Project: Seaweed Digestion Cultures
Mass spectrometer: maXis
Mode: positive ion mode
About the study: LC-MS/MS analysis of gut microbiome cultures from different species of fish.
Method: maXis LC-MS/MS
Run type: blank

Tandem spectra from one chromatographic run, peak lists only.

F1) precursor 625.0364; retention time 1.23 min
+++ (25-100%): m/z 622.029
++ (5-25%): m/z 623.032	540.007
+ (0-5%): m/z 558.017	477.990	475.996	455.987	393.971

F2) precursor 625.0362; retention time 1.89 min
+++ (25-100%): m/z 622.029
++ (5-25%): m/z 623.032	540.007
+ (0-5%): m/z 558.017	477.990	475.995	455.989	393.972

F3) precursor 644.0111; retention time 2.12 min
+++ (25-100%): m/z 644.011
++ (5-25%): m/z 602.021

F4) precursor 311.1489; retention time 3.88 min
+++ (25-100%): m/z 156.077	156.012
++ (5-25%): m/z 245.102	218.023	173.058	157.079	155.068	154.062	108.045	92.050
+ (0-5%): m/z 231.081	230.081	157.012	141.054	127.049	125.060	109.046

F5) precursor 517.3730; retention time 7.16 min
+++ (25-100%): m/z 517.371
++ (5-25%): m/z 237.119	197.080	195.098	137.093	123.079	123.042
+ (0-5%): m/z 381.184	357.153	95.088

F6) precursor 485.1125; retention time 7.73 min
+++ (25-100%): m/z 485.113
++ (5-25%): m/z 209.079	164.080
+ (0-5%): m/z 321.168	237.111	225.072	216.926	197.080	187.112	158.964	123.041	121.062

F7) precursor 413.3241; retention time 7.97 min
+++ (25-100%): m/z 413.325
++ (5-25%): m/z 411.195	225.105	207.100	197.078	123.045

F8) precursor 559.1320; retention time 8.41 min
+++ (25-100%): m/z 559.131
+ (0-5%): m/z 557.420	557.252	357.070	311.151	239.131	238.113	237.109	226.952	223.101	216.921	211.096	209.075	200.954	197.079	195.095	181.083	158.963	128.953	123.041	109.064	90.976

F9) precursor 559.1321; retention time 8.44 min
+++ (25-100%): m/z 559.132
++ (5-25%): m/z 239.126	216.919	209.079	123.041
+ (0-5%): m/z 557.375	369.148	341.162	311.146	283.262	220.934	210.082	197.078	158.964	137.059

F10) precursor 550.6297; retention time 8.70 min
+++ (25-100%): m/z 550.629
++ (5-25%): m/z 237.111	123.041
+ (0-5%): m/z 529.418	488.413	333.202	321.134	298.344	235.127	235.096	223.093	221.116	207.094	205.050	197.074	195.101	137.058	99.049

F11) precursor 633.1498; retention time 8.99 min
+++ (25-100%): m/z 633.151
+ (0-5%): m/z 631.453	631.392	631.303	615.456	357.073	355.071	301.061	295.150	294.869	289.138	283.046	253.103	237.114	226.951	223.064	197.079	193.086	181.085	158.964	137.058	123.119	123.040

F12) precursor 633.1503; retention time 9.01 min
+++ (25-100%): m/z 633.150
+ (0-5%): m/z 631.454	631.320	361.269	357.075	356.074	294.863	283.054	281.140	253.110	249.150	249.108	227.035	226.953	226.881	225.079	209.082	200.950	197.079	193.081	184.884	181.084	179.073	158.963	137.058	123.042	90.977	83.063

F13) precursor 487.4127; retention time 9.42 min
+++ (25-100%): m/z 487.410
++ (5-25%): m/z 485.395	485.353	283.113	226.951	223.095	216.920	209.078	184.889	181.083	179.069	158.965	137.058	123.041	90.976
+ (0-5%): m/z 443.426	297.129	235.133	221.117	200.951	139.070

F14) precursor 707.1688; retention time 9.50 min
+++ (25-100%): m/z 707.169
+ (0-5%): m/z 705.517	705.360	691.592	357.066	356.067	355.075	351.184	336.925	323.145	311.146	307.153	300.063	295.151	271.113	237.109	226.952	223.091	223.066	221.112	216.925	209.080	200.951	193.084	181.082	137.058	132.984	123.042

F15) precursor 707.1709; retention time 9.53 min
+++ (25-100%): m/z 707.169
++ (5-25%): m/z 237.110	226.952	200.954	197.075	195.100	193.085	181.084	179.066	158.962	123.042	90.977
+ (0-5%): m/z 705.380	379.323	367.172	351.178	336.930	295.153	295.116	293.141	279.156	267.118	251.123	211.093	209.078	205.088	184.891	137.057

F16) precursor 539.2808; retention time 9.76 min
+++ (25-100%): m/z 537.263	311.289	237.110	200.953	181.084	123.042
++ (5-25%): m/z 539.277	446.442	309.130	295.151	282.280	279.121	277.141	267.119	265.106	256.262	251.122	226.950	223.091	221.114	209.077	197.078	195.098	193.085	179.104	165.055	158.963	137.058

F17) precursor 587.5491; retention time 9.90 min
+++ (25-100%): m/z 587.549
++ (5-25%): m/z 585.480	123.041
+ (0-5%): m/z 585.402	585.294	530.458	529.458	527.457	311.149	295.156	281.134	267.124	253.144	253.107	251.121	237.112	235.100	226.952	216.923	211.094	209.078	200.954	197.078	195.099	193.079	181.086	163.071	137.056

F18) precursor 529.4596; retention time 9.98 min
+++ (25-100%): m/z 529.458
++ (5-25%): m/z 527.447	237.109	226.952	209.079	200.954	197.078	193.083	179.068	158.964	137.057	123.043
+ (0-5%): m/z 527.341	527.301	325.170	323.148	295.108	267.119	261.144	249.109	235.133	235.096	211.097	195.100	181.081	175.033	164.082	90.977

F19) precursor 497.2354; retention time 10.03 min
+++ (25-100%): m/z 495.257	237.110	226.951	179.066	158.964	123.041	90.977
++ (5-25%): m/z 497.240	351.176	309.169	295.151	293.138	277.141	267.118	253.104	251.126	235.127	223.094	211.091	195.103	193.083	191.068	181.084	177.089	163.073	137.058	121.064	103.012

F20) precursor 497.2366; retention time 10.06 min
+++ (25-100%): m/z 495.253	237.111	226.953	181.084	179.067	158.963	123.041	90.977
++ (5-25%): m/z 497.234	437.209	367.172	351.178	311.151	295.152	293.135	279.120	253.103	251.124	235.131	223.095	221.115	209.076	195.099	193.085	184.889	179.104	137.057	121.064

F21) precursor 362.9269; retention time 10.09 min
+++ (25-100%): m/z 158.964	90.977
++ (5-25%): m/z 361.268	361.233	361.148	319.148	307.147	307.119	305.208	305.135	295.117	293.133	291.155	275.161	263.127	261.110	249.075	237.110	226.951	221.117	191.067	181.084	179.067	123.043
+ (0-5%): m/z 277.138	235.092	195.097

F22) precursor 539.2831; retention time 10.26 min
+++ (25-100%): m/z 537.250	295.150	237.108	200.952	181.084	123.042
++ (5-25%): m/z 539.282	537.310	323.151	311.294	293.138	282.282	279.118	256.266	251.126	235.131	226.951	221.113	209.077	197.078	195.100	193.082	179.067	177.089	163.072	158.964	137.056	132.987

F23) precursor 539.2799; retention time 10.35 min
+++ (25-100%): m/z 237.110	200.952	123.041
++ (5-25%): m/z 539.278	537.258	311.292	309.163	295.154	295.114	293.136	282.277	279.154	277.140	256.265	251.123	235.129	226.953	223.098	221.111	216.924	209.079	195.100	193.082	181.084	179.070	163.072	137.058	121.063

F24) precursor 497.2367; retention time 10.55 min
+++ (25-100%): m/z 237.109	226.952	158.964	123.042	90.977
++ (5-25%): m/z 497.239	495.258	311.146	309.165	295.152	293.138	253.148	253.106	251.126	249.108	235.131	223.092	221.116	209.078	207.097	197.079	193.083	181.084	179.067	163.075	137.056	124.049	121.064

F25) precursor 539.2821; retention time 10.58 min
+++ (25-100%): m/z 537.252	256.262	237.110	200.952	195.098	123.041
++ (5-25%): m/z 351.175	311.293	309.130	295.154	282.281	277.144	265.105	253.105	251.122	235.130	235.095	223.094	221.116	209.078	197.080	193.082	181.084	177.087	165.050	163.074	158.964	137.058

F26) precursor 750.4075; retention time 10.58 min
+++ (25-100%): m/z 711.381	710.384	709.381
++ (5-25%): m/z 712.380	237.109	226.951	216.923	197.076	158.964	123.041
+ (0-5%): m/z 423.201	352.899	344.863	341.155	337.163	309.166	295.149	283.117	277.143	272.973	267.121	211.089	209.079	200.950	193.084	179.107	179.067	137.057

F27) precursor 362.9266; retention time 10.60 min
+++ (25-100%): m/z 226.953	158.965	90.977
++ (5-25%): m/z 361.273	361.231	361.150	307.151	307.115	305.208	305.137	295.115	237.109	193.085	162.996	137.056	123.041	121.063
+ (0-5%): m/z 347.176	295.150	291.157	277.147	249.107	247.168	223.091	221.081	209.085	192.068	179.064

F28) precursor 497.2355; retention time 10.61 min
+++ (25-100%): m/z 237.110	226.952	158.964	123.042	90.977
++ (5-25%): m/z 495.261	307.155	295.151	293.134	277.142	267.120	253.104	251.126	251.087	249.113	235.133	223.094	211.096	209.079	197.077	195.098	193.084	181.083	179.103	179.068	177.091	164.081	137.057

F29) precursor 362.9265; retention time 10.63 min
+++ (25-100%): m/z 158.964	90.977
++ (5-25%): m/z 361.272	361.239	361.150	307.148	307.116	305.208	305.133	295.117	291.157	261.110	237.109	226.950	209.079	193.083	191.069	179.068
+ (0-5%): m/z 361.193	319.151	305.174	277.138	261.148	249.110	205.085	163.071	162.997	132.990

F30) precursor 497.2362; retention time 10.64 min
+++ (25-100%): m/z 226.951	181.083	158.964	123.042	90.978
++ (5-25%): m/z 495.296	495.251	367.172	311.146	309.132	295.152	293.136	267.119	253.141	253.105	251.125	237.109	223.095	211.095	209.079	197.080	195.098	193.082	179.105	179.068	177.088	164.080	137.056
